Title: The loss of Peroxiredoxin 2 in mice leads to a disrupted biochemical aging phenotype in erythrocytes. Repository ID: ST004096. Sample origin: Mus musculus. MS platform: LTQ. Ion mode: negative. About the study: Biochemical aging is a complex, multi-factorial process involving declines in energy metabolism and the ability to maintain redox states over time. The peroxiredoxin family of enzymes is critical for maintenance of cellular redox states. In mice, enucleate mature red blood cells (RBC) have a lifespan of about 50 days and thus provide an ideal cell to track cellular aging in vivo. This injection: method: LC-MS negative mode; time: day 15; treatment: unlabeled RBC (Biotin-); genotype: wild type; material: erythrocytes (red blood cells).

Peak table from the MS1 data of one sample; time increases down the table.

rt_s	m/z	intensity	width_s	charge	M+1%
90	302.2	2.5e3	2	-	-
91	378.2	1.8e3	4	-	-
91	247.0	1.3e3	7	-	-
91	363.2	3.2e3	2	-	-
91	242.1	2.0e3	3	-	-
92	240.2	1.8e3	3	-	-
92	434.2	1.3e3	1	-	-
92	259.2	4.7e3	3	-	-
92	237.1	2.3e3	3	-	-
92	355.0	1.9e3	2	1	31
92	206.1	1.7e3	3	-	-
92	299.2	1.6e3	7	-	-
93	327.9	1.3e3	5	-	-
94	353.2	3.7e3	2	1	24
95	216.4	1.6e3	2	-	-
96	156.5	4.5e3	3	-	-
96	236.2	3.7e3	2	-	-
96	254.5	7.4e3	44	-	-
97	420.1	1.4e3	3	-	-
98	295.2	1.4e3	16	-	-
98	244.7	2.7e3	6	-	-
100	160.2	2.3e3	8	-	-
100	344.4	1.9e3	4	-	-
100	662.0	1.6e3	2	-	-
100	327.0	1.3e3	4	-	-
100	228.2	4.3e3	6	-	-
100	266.3	2.1e3	2	-	-
100	398.4	1.6e3	3	-	-
100	226.1	1.4e3	7	-	-
101	328.9	2.0e3	7	-	-
101	381.0	1.8e3	2	-	-
101	587.0	1.3e3	3	-	-
101	251.1	6.1e3	2	-	-
101	244.3	1.6e3	4	-	-
101	406.9	1.3e3	5	-	-
102	443.0	2.4e3	2	1	28
102	312.4	1.5e3	6	-	-
102	260.9	1.4e3	9	-	-
102	662.0	2.1e3	2	-	-
103	513.0	3.6e3	3	-	-
103	383.2	2.8e3	2	1	30
104	485.0	1.4e3	3	-	-
104	421.0	1.4e3	2	-	-
104	364.2	2.6e3	12	-	-
105	250.7	1.8e3	3	-	-
105	120.3	4.4e3	8	-	-
105	397.2	3.3e3	2	-	-
106	244.8	3.5e3	11	-	-
106	306.2	1.4e3	2	-	-
106	400.6	1.3e3	3	-	-
106	372.6	1.4e3	11	-	-
106	472.6	1.4e3	3	-	-
107	457.0	2.1e3	1	1	33
107	871.1	1.4e3	3	1	43
107	498.0	1.8e3	2	-	-
107	518.9	1.5e3	3	-	-
108	434.3	7.3e3	2	-	-
108	300.4	1.5e3	9	-	-
108	209.1	3.8e3	4	-	-
108	285.3	1.6e3	14	-	-
109	340.3	1.4e3	4	-	-
109	189.1	6.7e3	2	-	-
110	312.5	1.8e3	3	-	-
110	273.0	1.4e3	11	-	-
110	192.2	2.9e3	3	-	-
110	387.1	2.3e3	2	-	-
110	341.2	2.1e3	2	-	-
110	309.2	1.4e3	3	-	-
110	796.8	1.3e3	3	-	-
111	194.2	5.0e3	4	-	-
111	247.0	1.4e3	9	-	-
112	334.5	1.5e3	5	-	-
112	272.2	1.5e3	6	-	-
112	570.3	1.5e3	1	-	-
112	329.8	1.4e3	4	-	-
113	434.3	6.2e3	2	-	-
113	480.4	2.7e3	2	1	36
113	479.0	2.0e3	3	-	-
113	630.2	1.4e3	3	1	56
114	233.8	1.2e4	2	1	16
114	367.3	5.8e3	2	1	28
114	233.1	5.5e3	2	-	-
114	239.3	4.4e3	3	-	-
114	208.2	4.0e3	2	-	-
114	344.4	3.1e3	3	-	-
114	268.1	2.9e3	3	-	-
114	608.0	2.7e3	2	1	62
114	275.9	1.7e3	3	-	-
114	170.2	4.2e3	4	-	-
114	217.1	3.4e3	4	-	-
114	562.2	2.1e3	2	1	38
114	278.2	2.0e3	4	-	-
114	359.2	1.8e3	2	-	-
114	607.1	1.5e3	3	-	-
114	817.2	1.5e3	2	-	-
115	267.1	2.4e3	14	-	-
115	366.3	1.4e3	3	-	-
115	156.4	2.9e3	4	-	-
115	328.2	1.8e3	1	-	-
116	182.2	3.9e3	20	-	-
